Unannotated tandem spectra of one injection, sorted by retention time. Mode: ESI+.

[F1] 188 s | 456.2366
strong (>30%): 136.075 235.144
medium (5-30%): 86.095 117.944 120.078 137.078 217.133 219.140 229.154 245.135 247.140 263.142 284.921 292.126 313.206 383.233 405.208 406.697 421.249 429.283 430.512 439.193
weak (<5%): 84.070 146.062 155.080 212.088 241.152 294.202 320.877 331.212 341.960 363.016 390.187 391.681 406.218 417.981

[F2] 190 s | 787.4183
strong (>30%): 86.097 120.079 230.109 245.110 331.160 726.423
medium (5-30%): 136.072 183.145 213.086 229.151 235.085 258.145 272.118 296.200 298.184 312.697 326.167 344.179 348.167 428.217 454.205 475.205 492.528 509.265 528.842 611.278 622.344 622.842 660.081 671.324 685.861 705.357 707.412 773.394 779.411 787.409

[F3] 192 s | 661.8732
strong (>30%): 245.112 246.115
medium (5-30%): 86.098 136.074 169.136 195.117 212.143 230.117 231.128 243.136 244.134 298.174 345.706 348.204 356.142 387.224 387.257 392.170 395.269 397.242 447.237 452.184 456.269 472.290 489.232 496.310 502.245 528.873 530.270 555.336 558.280 575.547 583.328 584.325 591.355 603.313

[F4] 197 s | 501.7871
strong (>30%): 86.097 185.163 213.156 229.153 383.230
medium (5-30%): 129.099 136.078 137.083 141.069 152.090 155.080 183.149 197.128 200.108 211.139 217.136 230.156 233.091 240.168 245.127 246.138 252.135 261.122 268.155 272.117 286.176 296.869 349.009 370.211 371.206 377.937 388.181 399.208 408.204 431.841 464.080

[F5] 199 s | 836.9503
strong (>30%): 230.115 331.162 344.181 836.956
medium (5-30%): 86.095 155.079 188.101 197.127 202.120 227.105 229.100 229.146 231.104 261.088 296.200 298.175 300.109 303.175 313.149 345.189 397.250 424.993 425.251 490.214 550.219 576.280 599.361 602.559 605.308 608.344 626.350 644.021 700.829 714.892 723.402 828.497

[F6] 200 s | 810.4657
strong (>30%): 360.192
medium (5-30%): 86.096 88.045 101.073 102.054 120.078 129.101 144.083 165.104 171.149 186.071 213.125 249.118 263.136 322.134 354.171 361.188 362.200 434.255 445.869 621.777 681.368 701.120
weak (<5%): 114.063 155.081 227.124 318.172 326.211 376.136 417.741 512.797 559.554 617.325 693.332 733.354 798.483

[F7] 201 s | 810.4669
strong (>30%): 360.193 361.195
medium (5-30%): 84.080 86.097 110.069 127.084 136.075 261.118 263.136 264.142 294.854 308.195 309.200 362.662 537.307 574.291 593.559 611.815 629.362 638.352 653.380 723.416 742.857 802.575
weak (<5%): 98.059 295.110 325.153 375.169 435.202 516.128 573.272 580.320 690.376 764.430 769.389 778.389

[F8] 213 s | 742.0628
strong (>30%): 200.138 666.022
medium (5-30%): 86.096 98.061 136.077 155.123 183.115 201.141 211.141 226.119 228.129 245.125 257.298 259.111 325.187 358.132 379.171 467.298 500.271 514.299 518.809 558.748 567.264 594.656 633.330 636.339 658.331 665.284 666.354 666.686 667.021 668.065 672.349 686.886 730.854 736.326

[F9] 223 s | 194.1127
strong (>30%): 107.048 135.043
medium (5-30%): 108.046 117.016 117.069 122.021 136.047 158.041 172.953
weak (<5%): 106.007 148.002

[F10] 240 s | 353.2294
strong (>30%): 233.186
medium (5-30%): 91.038 95.087 110.060 115.053 125.990 181.934 191.094 197.130 204.937 206.933 208.021 224.024 234.193 235.204 238.017 249.969 256.119 266.925 270.860 270.967 272.858 282.999 292.946 293.161 294.926 296.360 297.969 301.102 332.933 333.953
weak (<5%): 260.927

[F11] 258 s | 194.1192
strong (>30%): 107.049 135.043
medium (5-30%): 79.054 96.070 98.059 108.054 113.942 121.079 124.109 131.949 153.946 156.020 157.991 160.057 177.097

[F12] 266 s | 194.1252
strong (>30%): 107.047 135.044
medium (5-30%): 92.057 95.050 98.051 108.961 131.951 132.005 132.931 134.919 136.046 139.009
weak (<5%): 138.055

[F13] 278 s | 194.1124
strong (>30%): 107.048 135.044
medium (5-30%): 95.048 106.070 107.086 147.090 165.028 170.961 175.025
weak (<5%): 136.051

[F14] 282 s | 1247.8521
strong (>30%): 431.277 839.566
medium (5-30%): 432.280 449.286 840.569 841.570
weak (<5%): 373.273 433.282

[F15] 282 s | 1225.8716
strong (>30%): 355.263 373.274
medium (5-30%): 356.266 374.277 391.284 799.571 817.583 818.585
weak (<5%): 375.281 781.559 800.577 819.588

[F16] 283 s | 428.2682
strong (>30%): 355.262
medium (5-30%): 245.151 356.265 373.272 411.227
weak (<5%): 161.132 199.150 227.143 227.177 337.251

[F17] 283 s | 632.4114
strong (>30%): 355.264 465.251
medium (5-30%): 356.266 373.274 374.273 431.276 432.280 447.239 448.249 466.255 483.263
weak (<5%): 245.153 337.253 410.258

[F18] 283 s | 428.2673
strong (>30%): 355.263
medium (5-30%): 213.163 356.266
weak (<5%): 145.102 227.182 245.154 337.255 357.269 373.273 411.224

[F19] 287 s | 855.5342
strong (>30%): 447.240 465.253 855.527
medium (5-30%): 80.948 226.955 231.127 262.138 265.115 344.144 355.265 431.285 448.255 450.987 453.262 466.247 467.246 483.261 589.247 642.882 651.363 651.916
weak (<5%): 219.085 295.206 391.290 421.095 429.254 431.260 483.220 633.380 643.738 643.877 644.013 673.207 733.207 772.889 775.331

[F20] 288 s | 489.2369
strong (>30%): 447.244 465.254
medium (5-30%): 80.946 84.080 179.032 212.155 263.175 309.225 378.233 393.211 411.723 420.724 422.212 429.237 431.271 432.276 433.256 435.245 448.245 451.149 453.255 454.276 456.240 466.269 483.268
weak (<5%): 91.053 163.110 186.126 200.146 268.173 435.110 449.302 450.281 465.981 468.259 472.272

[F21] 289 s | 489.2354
strong (>30%): 447.234 465.252 483.259
medium (5-30%): 80.947 90.976 129.958 209.130 215.174 218.917 227.137 229.046 255.204 279.013 292.060 303.094 334.078 337.258 338.254 339.909 345.199 346.878 353.170 371.147 378.857 393.213 426.866 429.222 430.229 431.288 437.237 448.261 449.245 449.274 453.258 466.251 489.231

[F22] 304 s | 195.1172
strong (>30%): 107.048 135.044
medium (5-30%): 82.882 84.960 90.046 114.917 118.921 136.046 150.967 154.945 169.130 171.030 185.048
weak (<5%): 108.049 135.023

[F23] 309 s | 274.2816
strong (>30%): 88.952 93.069 99.992 102.091 106.085 146.062 186.895 208.165 230.955 240.950 254.869 255.237 256.268 267.039

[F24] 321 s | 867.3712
strong (>30%): 453.167
medium (5-30%): 157.102 437.195 454.173 455.169
weak (<5%): 226.952

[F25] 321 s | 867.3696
strong (>30%): 453.166
medium (5-30%): 454.171 455.164
weak (<5%): 456.167

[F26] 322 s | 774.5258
strong (>30%): 437.192
medium (5-30%): 90.980 158.963 226.953 438.195 521.142
weak (<5%): 128.953 328.062 380.201 434.868 450.971 458.855 595.010 608.836 632.646 632.892 648.775

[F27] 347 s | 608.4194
strong (>30%): 357.279 358.284
medium (5-30%): 215.181 339.267 359.283 431.247 432.248 449.258 467.266
weak (<5%): 167.107 203.180 229.195 450.261

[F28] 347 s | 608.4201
strong (>30%): 357.278 449.260
medium (5-30%): 358.282 359.289 412.271 431.250 450.263 467.269
weak (<5%): 109.102 195.138 215.178 221.153 247.166 403.269 403.770 413.243 421.280

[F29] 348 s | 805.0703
strong (>30%): 415.282
medium (5-30%): 416.286 433.292
weak (<5%): 434.296

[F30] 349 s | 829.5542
strong (>30%): 437.263
medium (5-30%): 415.282 437.194 438.189 438.266 757.509 829.554
weak (<5%): 439.271 455.272

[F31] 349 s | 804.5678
strong (>30%): 415.281
medium (5-30%): 416.285 433.291
weak (<5%): 357.278

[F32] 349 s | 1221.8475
strong (>30%): 437.263 829.556 830.561
medium (5-30%): 438.267 824.543 825.545 831.561
weak (<5%): 455.272 823.541 826.543

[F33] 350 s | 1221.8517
strong (>30%): 437.264 829.557 830.562
medium (5-30%): 438.267 823.544 824.546 825.549 831.562
weak (<5%): 439.265 826.544 832.565

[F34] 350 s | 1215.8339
strong (>30%): 823.539 824.545 829.557
medium (5-30%): 437.264 825.546 830.560
weak (<5%): 826.547

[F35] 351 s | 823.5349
strong (>30%): 431.250 437.264 449.257 823.538
medium (5-30%): 295.846 415.280 416.280 432.262 433.246 437.186 450.261 467.264 468.272 564.855 591.372 627.401 627.902 629.915 746.965 756.586 805.518
weak (<5%): 358.279 430.976 435.247 454.273 455.263 477.965 572.873 591.886 602.336 618.365 618.882 628.394 685.440 757.507 768.786

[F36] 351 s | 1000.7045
strong (>30%): 608.418 608.920 609.420
medium (5-30%): 357.281 358.276 376.291 574.241 599.421 609.924 610.416 824.533 935.503
weak (<5%): 415.278 416.289 437.276 449.257 467.256 524.696 573.241 599.918 607.911 610.913 613.262 627.816 744.476 805.545 895.486 911.089 944.636 997.580 998.497

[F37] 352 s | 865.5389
strong (>30%): 473.240
medium (5-30%): 80.947 82.944 136.077 300.087 357.276 400.025 410.988 415.279 437.258 438.269 449.265 450.266 474.237 475.236 476.239 632.625 641.386 651.849 807.634 824.562 825.549
weak (<5%): 181.036 413.251 474.200 475.141 477.253 540.277 563.201 613.201 660.309 776.520 802.085 804.957 824.515

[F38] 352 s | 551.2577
strong (>30%): 437.264
medium (5-30%): 83.084 109.097 140.074 157.085 250.204 382.249 415.277 438.267 505.255
weak (<5%): 147.116 158.960 212.948 233.091 305.090 329.148 357.270 358.282 397.101 431.239 437.185 437.212 437.519 437.986 439.249 440.975 498.184 501.057 507.236 533.201 535.298

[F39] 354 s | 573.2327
strong (>30%): 437.267 438.272
medium (5-30%): 80.949 110.070 120.002 128.944 200.955 227.182 232.910 236.166 237.985 312.387 336.205 384.979 417.285 428.191 431.248 437.189 437.995 439.458 505.251 507.259 511.199 533.215 543.216 571.210
weak (<5%): 438.749

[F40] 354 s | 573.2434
strong (>30%): 437.263
medium (5-30%): 80.946 230.908 232.912 248.170 366.885 379.242 438.271 439.276 443.239 449.257 501.134 505.253 506.252 547.242 573.237
weak (<5%): 183.150 233.101 250.955 252.897 271.992 279.165 304.914 321.098 413.099 440.742 450.266 453.250 460.153 468.266 496.222 507.246 543.201 561.848

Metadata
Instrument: maXis
Preparation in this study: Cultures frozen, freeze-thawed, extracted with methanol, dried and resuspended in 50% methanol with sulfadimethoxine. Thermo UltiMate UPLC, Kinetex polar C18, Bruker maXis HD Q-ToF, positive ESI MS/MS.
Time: 72 h anaerobic incubation
Medium: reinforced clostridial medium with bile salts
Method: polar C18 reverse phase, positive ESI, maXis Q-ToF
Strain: Propionibacterium acnes HL110PA1
Extract: methanol
Run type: medium control
Study: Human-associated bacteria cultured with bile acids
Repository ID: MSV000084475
